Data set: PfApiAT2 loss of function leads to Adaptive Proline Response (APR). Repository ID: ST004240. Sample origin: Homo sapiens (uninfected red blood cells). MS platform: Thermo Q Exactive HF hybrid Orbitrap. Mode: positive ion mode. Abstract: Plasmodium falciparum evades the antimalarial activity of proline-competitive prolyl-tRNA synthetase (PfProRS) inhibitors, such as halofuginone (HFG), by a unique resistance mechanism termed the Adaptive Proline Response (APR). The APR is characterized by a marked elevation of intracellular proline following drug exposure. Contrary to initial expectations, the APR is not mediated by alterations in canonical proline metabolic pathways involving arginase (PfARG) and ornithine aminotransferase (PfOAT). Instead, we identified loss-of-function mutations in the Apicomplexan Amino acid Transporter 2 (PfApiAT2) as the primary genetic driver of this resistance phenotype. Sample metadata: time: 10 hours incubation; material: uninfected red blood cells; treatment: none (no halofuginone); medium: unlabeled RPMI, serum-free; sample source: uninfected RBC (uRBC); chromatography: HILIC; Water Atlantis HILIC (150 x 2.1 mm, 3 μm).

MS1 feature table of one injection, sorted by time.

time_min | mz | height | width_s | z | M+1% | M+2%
2.11 | 196.060 | 2.5e5 | 7 | - | - | -
2.12 | 429.372 | 2.3e5 | 4 | - | - | -
2.12 | 166.097 | 2.9e5 | 17 | - | - | -
2.12 | 122.081 | 2.8e5 | 9 | - | - | -
2.12 | 165.087 | 2.6e5 | 11 | - | - | -
2.13 | 263.069 | 6.1e5 | 7 | - | - | -
2.13 | 147.076 | 3.0e5 | 14 | - | - | -
2.14 | 186.213 | 4.0e5 | 4 | - | - | -
2.15 | 227.033 | 2.2e5 | 8 | - | - | -
2.17 | 140.070 | 5.4e5 | 8 | - | - | -
2.17 | 253.054 | 2.4e5 | 5 | - | - | -
2.17 | 189.063 | 2.3e5 | 8 | - | - | -
2.17 | 174.051 | 2.5e6 | 12 | 1 | 6 | 2
2.17 | 130.159 | 1.8e6 | 2 | 1 | 11 | -
2.17 | 284.330 | 1.3e6 | 9 | 1 | 21 | -
2.17 | 230.140 | 1.3e6 | 12 | - | - | -
2.17 | 363.237 | 9.0e5 | 5 | 1 | 22 | -
2.17 | 145.060 | 5.4e5 | 4 | - | - | -
2.17 | 338.049 | 4.9e5 | 8 | - | - | -
2.17 | 340.046 | 4.5e5 | 5 | - | - | -
2.17 | 80.948 | 4.3e5 | 11 | - | - | -
2.17 | 182.019 | 3.7e5 | 7 | - | - | -
2.17 | 128.045 | 3.5e5 | 10 | - | - | -
2.17 | 113.035 | 3.0e5 | 4 | - | - | -
2.17 | 187.219 | 2.9e5 | 3 | - | - | -
2.17 | 232.069 | 2.7e5 | 8 | - | - | -
2.17 | 146.081 | 2.5e5 | 17 | - | - | -
2.17 | 462.349 | 2.5e5 | 12 | 1 | 34 | 47
2.17 | 336.052 | 2.3e5 | 6 | - | - | -
2.17 | 83.576 | 2.3e5 | 8 | - | - | -
2.18 | 114.030 | 3.1e5 | 14 | - | - | -
2.18 | 446.053 | 3.0e5 | 7 | - | - | -
2.18 | 444.056 | 3.0e5 | 5 | - | - | -
2.18 | 448.050 | 2.8e5 | 5 | - | - | -
2.19 | 130.159 | 1.5e6 | 3 | - | - | -
2.19 | 102.128 | 6.2e5 | 6 | - | - | -
2.23 | 199.060 | 2.2e5 | 10 | - | - | -
2.24 | 249.053 | 7.3e5 | 15 | - | - | -
2.24 | 164.091 | 2.2e5 | 20 | - | - | -
2.25 | 102.128 | 1.2e6 | 2 | - | - | -
2.25 | 208.060 | 6.5e5 | 21 | - | - | -
2.26 | 383.330 | 2.2e5 | 8 | - | - | -
2.29 | 102.128 | 1.2e6 | 3 | - | - | -
2.31 | 102.128 | 1.2e6 | 1 | - | - | -
2.31 | 250.987 | 2.5e6 | 44 | - | - | -
2.31 | 166.050 | 2.4e5 | 12 | - | - | -
2.31 | 219.043 | 2.2e5 | 9 | - | - | -
2.32 | 185.114 | 2.7e5 | 2 | - | - | -
2.33 | 265.003 | 7.9e5 | 45 | - | - | -
2.34 | 296.045 | 4.4e5 | 16 | - | - | -
2.34 | 102.128 | 1.2e6 | 13 | 1 | 9 | -
2.35 | 460.269 | 8.0e5 | 13 | 1 | 33 | -
2.35 | 336.325 | 4.1e5 | 10 | - | - | -
2.35 | 488.300 | 2.4e5 | 11 | 1 | 32 | -
2.37 | 371.123 | 3.6e5 | 13 | 1 | 23 | -
2.37 | 315.133 | 2.1e6 | 10 | 1 | 18 | 3
2.37 | 158.154 | 3.6e5 | 16 | 1 | 13 | -
2.39 | 185.114 | 2.2e5 | 2 | - | - | -
2.39 | 375.154 | 2.3e5 | 16 | - | - | -
2.40 | 375.118 | 2.3e5 | 15 | 1 | 24 | -
2.40 | 256.227 | 1.2e6 | 7 | 1 | 17 | -
2.40 | 309.205 | 6.0e5 | 12 | - | - | -
2.40 | 272.221 | 2.7e5 | 10 | - | - | -
2.40 | 176.151 | 2.3e5 | 4 | - | - | -
2.41 | 244.081 | 1.2e6 | 9 | 1 | 11 | -
2.41 | 273.253 | 1.2e6 | 5 | 1 | 16 | -
2.41 | 291.195 | 1.1e6 | 8 | 1 | 20 | -
2.41 | 391.149 | 6.8e5 | 8 | 1 | 22 | -
2.41 | 331.128 | 6.2e5 | 12 | - | - | -
2.41 | 390.284 | 6.0e5 | 6 | - | - | -
2.41 | 109.101 | 5.5e5 | 12 | 1 | 8 | -
2.41 | 254.211 | 3.3e5 | 4 | 1 | 20 | -
2.41 | 407.144 | 2.8e5 | 8 | - | - | -
2.41 | 151.148 | 2.7e5 | 5 | - | - | -
2.41 | 256.096 | 2.3e5 | 6 | - | - | -
2.41 | 137.096 | 2.2e5 | 27 | - | - | -
2.41 | 229.180 | 3.1e5 | 6 | 1 | 18 | -
2.42 | 175.148 | 1.8e6 | 5 | - | - | -
2.42 | 250.177 | 8.7e5 | 4 | - | - | -
2.42 | 496.207 | 2.7e5 | 5 | 1 | 30 | -
2.43 | 197.153 | 1.2e6 | 4 | 1 | 15 | -
2.43 | 179.143 | 9.4e5 | 4 | 1 | 13 | -
2.43 | 95.086 | 3.6e5 | 8 | - | - | -
2.43 | 121.101 | 2.2e5 | 28 | - | - | -
2.44 | 161.132 | 6.3e5 | 4 | 1 | 12 | -
2.44 | 289.248 | 3.6e5 | 3 | 1 | 20 | -
2.44 | 215.164 | 3.3e5 | 4 | - | - | -
2.44 | 407.180 | 5.1e5 | 10 | 1 | 29 | -
2.45 | 333.144 | 1.9e6 | 11 | 1 | 18 | -
2.45 | 189.070 | 7.9e5 | 8 | - | - | -
2.45 | 207.159 | 7.4e5 | 8 | 1 | 11 | 19
2.45 | 345.226 | 8.7e5 | 14 | 1 | 19 | -
2.46 | 200.164 | 6.9e5 | 5 | 1 | 14 | -
2.46 | 212.164 | 5.8e5 | 9 | 1 | 13 | -
2.46 | 124.076 | 2.4e5 | 7 | - | - | -
2.46 | 185.114 | 4.1e5 | 2 | - | - | -
2.47 | 145.060 | 2.2e5 | 9 | - | - | -
2.48 | 102.091 | 5.7e5 | 9 | - | - | -
2.48 | 128.045 | 3.7e5 | 12 | - | - | -
2.48 | 100.076 | 2.8e5 | 47 | - | - | -
